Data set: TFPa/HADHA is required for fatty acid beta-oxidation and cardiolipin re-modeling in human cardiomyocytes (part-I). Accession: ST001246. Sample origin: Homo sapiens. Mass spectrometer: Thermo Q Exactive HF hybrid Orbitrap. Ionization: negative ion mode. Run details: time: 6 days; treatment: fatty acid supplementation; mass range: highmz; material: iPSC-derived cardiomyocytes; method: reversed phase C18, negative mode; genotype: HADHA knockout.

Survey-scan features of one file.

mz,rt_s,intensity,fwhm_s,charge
1609.2631,391,1.1e6,3,1
1611.2690,392,6.1e5,3,1
1544.2507,392,1.9e5,6,-
1517.2368,393,1.9e5,4,1
1684.3681,393,1.8e6,3,1
1670.3524,393,9.5e5,4,1
1567.2524,393,3.7e5,6,1
1752.3552,393,2.9e5,4,1
1766.3709,393,2.2e5,4,1
1583.2506,393,1.6e5,3,1
1663.3309,393,1.4e5,5,1
1658.3534,394,1.0e6,3,1
1644.3382,394,5.5e5,4,1
1740.3541,394,1.6e5,4,1
1727.3436,395,2.0e5,4,1
1632.3380,395,2.5e5,3,1
1726.3408,395,1.9e5,4,-
1618.3237,395,1.3e5,3,1
1564.1950,408,2.5e5,2,-
1562.1907,409,5.2e5,3,1
1590.2673,409,3.8e5,3,1
1584.1716,409,3.7e5,3,1
1373.8456,410,4.5e5,4,1
1564.2483,410,2.0e5,2,1
1400.8669,410,1.6e5,4,-
1376.8485,410,1.5e5,4,-
1374.1659,410,1.3e5,3,1
1337.8691,410,1.5e6,4,1
1397.8912,410,7.1e5,4,1
1383.8743,410,3.0e5,4,1
1375.8474,410,2.8e5,4,-
1419.8731,410,1.7e5,4,1
1465.8791,410,1.5e5,4,1
1688.4029,434,2.5e5,3,1
1674.3862,434,1.5e5,3,1
1369.9203,478,3.2e5,6,1
1419.9255,480,4.9e5,6,1
1468.9355,480,2.3e5,6,-
1395.9340,482,3.7e6,5,1
1417.9166,482,1.1e6,5,1
1519.9603,484,4.6e5,5,1
1578.9308,484,1.3e5,5,-
1421.9496,484,2.5e7,5,1
1471.9577,484,6.4e6,10,1
1443.9308,484,6.0e6,4,1
1497.9791,484,2.0e6,5,1
1493.9462,484,1.5e6,5,1
1525.9345,484,6.3e5,4,1
1528.9105,484,4.1e5,5,-
1501.8901,484,4.1e5,4,1
1465.9101,484,2.4e5,4,1
1511.9179,484,2.2e5,4,-
1506.9238,484,2.1e5,4,1
1607.9402,484,1.8e5,4,1
1422.1567,484,1.8e5,5,1
1575.9511,484,1.5e5,5,1
1601.9212,484,1.3e5,4,1
1422.7434,485,1.3e5,5,-
1512.9216,486,2.1e5,4,-
1421.7419,486,1.6e5,5,-
1530.9118,486,1.6e5,5,-
1447.7937,488,5.5e5,4,-
1432.9330,488,1.7e5,2,-
1468.9424,489,1.7e5,4,-
1447.9644,490,1.1e8,4,1
1469.9451,490,1.4e7,6,1
1448.1784,490,7.7e5,4,1
1545.9302,490,6.8e5,6,1
1447.7513,490,6.8e5,5,1
1448.7978,490,4.7e5,4,-
1538.9397,490,3.4e5,7,-
1485.9131,490,3.2e5,6,1
1532.9401,490,3.1e5,5,-
1547.8979,490,2.7e5,3,1
1466.9404,490,2.7e5,4,2
1448.2398,490,2.6e5,4,2
1447.6888,490,2.1e5,4,-
1628.9393,490,1.8e5,5,-
1432.9357,490,1.6e5,2,1
1551.9478,490,9.7e5,7,1
1533.9456,492,1.8e5,8,-
1537.9287,492,3.5e5,7,-
1530.9015,492,1.6e5,5,1
1627.9423,492,1.6e5,7,-
1527.9065,492,4.2e5,5,-
1491.9276,492,2.8e5,5,1
1539.9354,492,1.6e5,7,1
1619.9377,492,1.4e5,4,1
1529.9034,493,3.3e5,5,-
1633.9581,493,2.1e5,3,1
1554.9272,494,4.6e5,7,1
1577.9675,494,4.5e5,3,1
1409.9504,494,3.4e5,4,1
1473.9805,495,1.4e7,3,1
1495.9615,495,3.9e6,3,1
1580.9440,495,3.2e5,5,-
1571.9517,495,1.9e5,3,1
1563.9497,495,1.7e5,4,1
1558.9549,495,1.5e5,4,1
1517.9429,496,1.8e5,5,1
1581.9445,496,2.2e5,5,-
1659.9731,496,1.4e5,1,-
1435.9656,498,8.8e5,4,1
1457.9473,498,2.6e5,4,1
1372.9366,498,3.1e5,7,-
1371.9333,499,3.9e5,7,-
1373.9402,499,1.4e5,8,1
1393.9145,499,1.3e5,7,1
1397.9489,502,3.2e6,5,1
1419.9316,502,9.6e5,4,1
1521.9791,502,7.6e5,5,1
1499.9951,503,2.7e6,7,1
1400.9585,503,4.5e5,5,-
1461.9885,503,1.7e5,4,1
1474.9829,504,6.0e6,6,-
1495.9619,504,1.8e6,5,1
1578.9708,504,1.9e5,5,-
1527.9436,504,3.2e5,4,1
1503.9059,504,2.0e5,5,1
1513.9327,504,1.5e5,4,-
1467.9260,504,1.3e5,4,-
1445.9464,506,3.1e6,4,1
1423.9656,506,1.5e7,5,1
1530.9257,506,3.7e5,10,-
1473.9745,508,6.9e6,10,-
1539.9456,508,3.9e5,7,-
1531.9140,508,3.1e5,9,-
1629.9446,508,1.8e5,7,-
1526.0080,508,2.8e5,5,1
1468.9518,509,2.5e5,4,-
1550.9065,509,2.5e5,4,-
1449.9802,509,9.0e7,4,1
1471.9612,509,1.3e7,5,1
1553.9658,509,1.0e6,7,1
1547.9460,509,6.9e5,5,1
1450.1941,509,5.9e5,4,1
1449.7665,509,5.9e5,4,1
1540.9552,509,3.5e5,5,1
1535.9643,509,2.8e5,5,-
1487.9227,509,2.5e5,5,1
1451.1533,509,2.5e5,4,-
1449.7035,509,2.0e5,4,-
1450.2557,509,1.9e5,4,2
1551.9205,509,1.8e5,4,1
1630.9564,509,1.8e5,5,1
1469.4501,509,3.7e5,4,1
1493.9401,510,2.5e5,8,1
1534.9509,510,3.0e5,6,-
1635.9643,510,2.2e5,5,-
1532.9200,510,1.9e5,8,1
1621.9573,510,1.5e5,6,1
1529.9199,512,4.0e5,9,-
1636.9700,512,1.9e5,2,-
1575.9637,512,1.3e5,5,1
1475.9955,513,1.3e7,7,1
1556.9412,513,4.6e5,10,1
1411.9650,513,2.1e5,5,1
1580.9846,514,3.6e5,6,1
1574.9712,514,1.5e5,6,-
1560.9706,514,1.3e5,6,-
1497.9770,515,3.6e6,6,1
1579.9818,515,4.3e5,6,-
1582.9592,515,2.7e5,6,1
1573.9689,515,1.7e5,5,-
1519.9571,515,1.6e5,5,1
1565.9623,515,1.5e5,6,-
1566.9672,515,1.4e5,5,-
1459.9645,517,1.8e5,6,1
1437.9814,517,5.3e5,6,1
1463.9982,520,3.2e5,5,-
1347.9337,520,1.3e5,6,1
1527.0085,521,1.6e5,6,-
1502.0121,522,2.6e6,6,1
1523.9943,522,8.9e5,6,1
1373.9492,522,4.7e5,6,1
1465.0016,522,2.9e5,5,1
1395.9306,522,1.5e5,6,1
1399.9645,524,1.7e6,8,1
1421.9473,524,5.2e5,6,1
1529.9468,524,1.6e5,5,1
1505.9220,524,1.4e5,4,1
1425.9811,527,6.8e6,6,1
1447.9624,527,1.6e6,6,1
1531.9355,527,4.4e5,7,-
1529.0268,527,2.6e5,6,1
1451.9961,528,4.3e7,4,1
1473.9770,528,9.3e6,5,1
1555.9814,528,8.3e5,6,1
1549.9630,528,4.3e5,5,1
1532.9389,528,4.1e5,8,1
1559.9583,528,3.4e5,9,1
1541.9636,528,3.3e5,5,1
1528.0260,528,3.1e5,5,-
1452.2105,528,3.0e5,4,1
1536.9697,528,2.8e5,5,1
1451.7818,528,2.8e5,4,1
1495.9601,528,2.5e5,7,-
1637.9897,528,2.0e5,5,1
1631.9712,528,1.8e5,4,1
1623.9676,528,1.5e5,6,1
